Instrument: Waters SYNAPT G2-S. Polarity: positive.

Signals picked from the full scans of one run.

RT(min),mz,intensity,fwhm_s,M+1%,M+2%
9.71,769.3808,9.0e3,38,-,-
9.78,763.1841,3.4e4,13,-,-
9.78,835.2532,3.4e4,17,-,-
9.78,835.2006,3.3e4,22,-,-
9.78,839.4006,3.2e4,13,35,-
9.78,839.4531,2.8e4,17,-,-
9.78,835.3576,2.7e4,22,-,-
9.78,835.1486,2.7e4,17,-,-
9.78,839.2998,2.6e4,13,-,-
9.78,799.4283,2.6e4,17,-,-
9.78,835.0923,2.5e4,26,39,-
9.78,799.4772,2.5e4,17,-,-
9.78,839.3541,2.5e4,17,-,-
9.78,763.1357,2.4e4,17,-,-
9.78,799.6204,2.3e4,22,-,-
9.78,763.2738,2.2e4,13,-,-
9.78,839.5020,2.2e4,22,-,-
9.78,799.5245,2.1e4,17,-,-
9.78,799.5732,2.0e4,17,-,-
9.78,763.3188,1.9e4,26,-,-
9.78,755.8748,1.9e4,26,100,-
9.78,763.3655,1.9e4,17,48,-
9.78,799.3331,1.8e4,17,81,-
9.78,799.3806,1.8e4,26,59,-
9.78,763.0903,1.8e4,26,-,-
9.78,839.6041,1.8e4,31,-,-
9.78,832.4004,1.7e4,40,-,-
9.78,730.1307,1.5e4,26,-,-
9.78,730.0897,1.5e4,17,-,-
9.78,803.6975,1.4e4,22,-,-
9.78,763.4559,1.3e4,18,-,-
9.78,799.7152,1.3e4,18,-,-
9.78,699.7116,1.3e4,17,-,-
9.78,783.3844,1.2e4,22,-,-
9.78,793.6407,1.0e4,22,-,-
9.78,839.1513,9.6e3,26,140,-
9.78,785.3856,9.4e3,27,-,-
9.78,832.1463,8.8e3,31,-,-
9.87,729.9600,1.2e4,22,-,-
9.87,806.3930,1.1e4,27,-,-
